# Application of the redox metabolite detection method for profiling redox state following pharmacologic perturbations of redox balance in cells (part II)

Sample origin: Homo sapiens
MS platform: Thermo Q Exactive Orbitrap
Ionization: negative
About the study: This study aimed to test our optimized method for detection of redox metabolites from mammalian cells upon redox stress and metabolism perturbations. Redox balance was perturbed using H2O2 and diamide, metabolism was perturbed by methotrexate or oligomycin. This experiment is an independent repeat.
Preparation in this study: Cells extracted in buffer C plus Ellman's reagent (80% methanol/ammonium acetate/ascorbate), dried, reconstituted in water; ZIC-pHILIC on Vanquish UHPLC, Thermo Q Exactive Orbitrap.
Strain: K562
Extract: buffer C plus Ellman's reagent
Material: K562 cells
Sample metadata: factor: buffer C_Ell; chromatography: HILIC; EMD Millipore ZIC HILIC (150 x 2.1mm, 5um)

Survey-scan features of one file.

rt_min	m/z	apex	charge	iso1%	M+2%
12.13	330.842	9.3e4	-	-	-
12.13	157.087	8.1e4	-	-	-
12.13	716.850	8.0e4	-	-	-
12.13	136.940	6.3e4	-	-	-
12.13	314.877	6.1e4	-	-	-
12.13	79.957	5.7e4	-	-	-
12.17	388.936	5.8e5	-	-	-
12.17	602.912	4.6e5	-	-	-
12.17	85.030	4.3e5	-	-	-
12.17	336.859	2.0e5	-	-	-
12.17	142.015	1.1e5	-	-	-
12.17	822.961	6.0e4	-	-	-
12.19	556.908	1.3e5	-	-	-
12.19	291.971	1.1e5	-	-	-
12.19	391.033	1.0e5	-	-	-
12.19	314.865	6.1e4	-	-	-
12.21	436.957	5.4e5	1	8	-
12.21	123.999	4.7e5	-	-	-
12.21	112.988	9.3e4	-	-	-
12.21	508.884	7.1e4	-	-	-
12.24	288.987	8.8e5	1	7	4
12.24	168.991	2.9e5	-	-	-
12.24	191.011	2.6e5	-	-	-
12.24	186.005	2.3e5	-	-	-
12.24	212.989	1.9e5	-	-	-
12.24	112.012	1.9e5	-	-	-
12.24	458.937	1.8e5	1	14	-
12.24	310.969	1.7e5	-	-	-
12.24	259.023	1.7e5	-	-	-
12.24	231.000	9.2e4	-	-	-
12.24	624.895	7.3e4	-	-	-
12.24	214.986	5.5e4	-	-	-
12.28	154.015	9.6e5	1	6	-
12.28	143.108	6.3e5	-	-	-
12.28	89.024	5.3e5	-	-	-
12.28	125.025	1.6e5	-	-	-
12.28	198.004	1.5e5	-	-	-
12.28	216.919	1.3e5	-	-	-
12.28	213.002	1.1e5	-	-	-
12.28	223.029	1.1e5	-	-	-
12.28	294.994	1.1e5	-	-	-
12.28	601.928	9.3e4	-	-	-
12.28	463.005	9.1e4	-	-	-
12.28	409.044	8.2e4	-	-	-
12.28	365.037	7.9e4	-	-	-
12.28	123.009	7.4e4	-	-	-
12.28	377.013	6.9e4	-	-	-
12.28	579.946	6.8e4	-	-	-
12.28	552.998	6.4e4	-	-	-
12.28	293.998	5.6e4	-	-	-
12.32	124.017	2.5e5	-	-	-
12.32	191.013	2.4e5	-	-	-
12.32	406.993	1.4e5	-	-	-
12.32	844.942	8.8e4	-	-	-
12.32	191.007	7.6e4	-	-	-
12.32	151.040	7.0e4	-	-	-
12.32	170.997	6.5e4	-	-	-
12.32	241.217	6.3e4	-	-	-
12.32	205.035	5.7e4	-	-	-
12.34	275.024	5.6e4	-	-	-
12.35	251.470	5.5e5	2	22	-
12.35	504.945	2.2e5	1	31	-
12.35	483.983	1.4e5	-	-	-
12.35	137.025	6.7e4	-	-	-
12.35	462.067	5.7e4	-	-	-
12.37	604.071	1.1e5	1	24	-
12.39	503.945	3.5e5	-	-	-
12.39	503.961	2.2e5	-	-	-
12.39	602.922	1.3e5	-	-	-
12.39	207.015	1.1e5	-	-	-
12.39	163.025	9.5e4	-	-	-
12.39	537.935	9.1e4	-	-	-
12.39	521.958	7.0e4	-	-	-
12.39	678.989	6.2e4	-	-	-
12.39	843.960	5.7e4	-	-	-
12.41	601.937	1.3e5	-	-	-
12.42	106.996	9.9e5	-	-	-
12.42	402.012	4.0e5	-	-	-
12.42	118.952	8.0e4	-	-	-
12.42	493.454	6.5e4	-	-	-
12.44	402.046	9.0e4	-	-	-
12.46	369.000	2.9e5	-	-	-
12.46	304.079	2.0e5	1	9	-
12.46	288.918	8.3e4	-	-	-
12.46	158.127	7.7e4	-	-	-
12.46	143.072	6.5e4	-	-	-
12.46	146.046	6.3e4	-	-	-
12.50	121.030	8.7e5	1	8	-
12.50	198.986	4.0e5	-	-	-
12.50	189.004	1.1e5	-	-	-
12.50	118.942	1.0e5	-	-	-
12.50	297.883	5.9e4	-	-	-
12.53	131.083	2.3e5	-	-	-
12.53	191.029	1.9e5	-	-	-
12.53	92.022	8.3e4	-	-	-
12.53	252.469	7.7e4	-	-	-
12.53	158.944	6.4e4	-	-	-
12.53	74.994	5.9e4	-	-	-
12.57	244.997	1.6e5	-	-	-
12.57	247.010	6.2e4	-	-	-
12.57	314.906	5.6e4	-	-	-
12.61	122.991	1.0e6	-	-	-
12.61	458.949	1.6e5	-	-	-
12.61	168.082	1.4e5	-	-	-
12.61	176.936	1.3e5	-	-	-
12.61	310.979	1.3e5	-	-	-
12.64	422.088	5.2e5	1	13	2
12.64	360.971	3.7e5	-	-	-
12.64	286.920	2.2e5	-	-	-
12.64	235.171	1.4e5	-	-	-
12.64	480.931	1.1e5	-	-	-
12.64	220.973	9.9e4	-	-	-
12.64	317.937	9.5e4	-	-	-
12.64	462.897	8.4e4	-	-	-
12.64	399.011	8.2e4	-	-	-
12.64	281.969	6.4e4	-	-	-
12.64	293.937	6.4e4	-	-	-
12.64	581.947	6.3e4	-	-	-
12.68	198.061	5.4e5	-	-	-
12.68	390.983	1.0e5	-	-	-
12.68	640.944	8.7e4	-	-	-
12.68	332.961	8.5e4	-	-	-
12.71	458.903	9.0e5	-	-	-
12.71	198.002	8.2e5	-	-	-
12.71	143.108	7.0e5	-	-	-
12.71	198.004	6.4e5	-	-	-
12.71	197.966	6.0e5	-	-	-
12.71	135.986	5.7e5	-	-	-
12.71	197.970	5.5e5	-	-	-
12.71	197.915	4.1e5	-	-	-
12.71	306.985	1.0e5	-	-	-
12.75	108.992	6.3e5	-	-	-
12.75	125.002	6.1e5	-	-	-
12.75	125.995	5.8e5	-	-	-
12.75	109.007	4.4e5	-	-	-
12.75	168.984	3.3e5	-	-	-
12.75	138.986	3.2e5	-	-	-
12.75	440.945	2.6e5	1	5	-
12.75	538.922	2.3e5	-	-	-
12.75	184.986	2.3e5	-	-	-
12.75	639.942	1.8e5	-	-	-
12.75	336.888	1.5e5	-	-	-
12.75	430.007	1.3e5	-	-	-
12.75	532.905	1.2e5	-	-	-
12.79	169.992	9.2e5	-	-	-
12.79	317.946	8.9e5	-	-	-
12.79	108.000	7.8e5	-	-	-
12.79	136.994	7.0e5	-	-	-
12.79	98.490	6.3e5	-	-	-
12.79	167.989	3.1e5	-	-	-
12.79	325.185	2.3e5	-	-	-
12.79	110.000	2.3e5	-	-	-
12.79	253.944	2.2e5	1	2	-
12.79	129.092	2.1e5	-	-	-
12.79	411.996	1.4e5	-	-	-
12.79	235.171	1.2e5	-	-	-
12.79	459.906	1.2e5	-	-	-
12.79	275.964	1.1e5	-	-	-
12.79	312.950	1.0e5	-	-	-
12.79	371.066	9.5e4	-	-	-
12.79	395.969	9.3e4	-	-	-
12.82	91.022	9.7e5	-	-	-
12.82	147.030	6.0e5	-	-	-
12.82	460.901	5.1e5	1	21	-
12.82	182.010	2.0e5	-	-	-
12.82	658.883	1.4e5	-	-	-
12.82	226.018	1.4e5	-	-	-
12.82	437.906	1.3e5	-	-	-
12.82	84.009	1.3e5	-	-	-
12.82	241.217	1.1e5	-	-	-
12.82	281.969	1.1e5	-	-	-
12.82	250.145	9.7e4	-	-	-
12.82	288.917	8.3e4	-	-	-
12.82	601.936	8.3e4	-	-	-
12.82	335.017	7.3e4	-	-	-
12.86	112.052	2.4e5	-	-	-
12.86	337.042	2.4e5	1	3	-
12.86	500.972	1.0e5	-	-	-
12.86	396.962	1.0e5	-	-	-
12.86	434.927	9.1e4	-	-	-
12.86	251.962	8.7e4	-	-	-
12.86	252.462	8.6e4	-	-	-
12.86	263.475	7.1e4	-	-	-
12.86	396.001	7.1e4	-	-	-
12.86	239.140	7.0e4	-	-	-
12.86	595.977	6.9e4	-	-	-
12.86	415.923	6.6e4	-	-	-
12.90	259.961	3.1e5	-	-	-
12.90	80.965	2.8e5	-	-	-
12.90	251.470	1.5e5	-	-	-
12.90	462.927	8.0e4	-	-	-
12.90	333.911	7.7e4	-	-	-
12.90	220.972	7.1e4	-	-	-
12.90	318.949	7.1e4	-	-	-
12.90	245.039	6.6e4	-	-	-
12.90	285.050	6.1e4	-	-	-
12.93	339.928	1.5e5	-	-	-
12.93	112.988	1.1e5	-	-	-
12.93	177.092	9.4e4	-	-	-
12.93	129.039	9.0e4	-	-	-
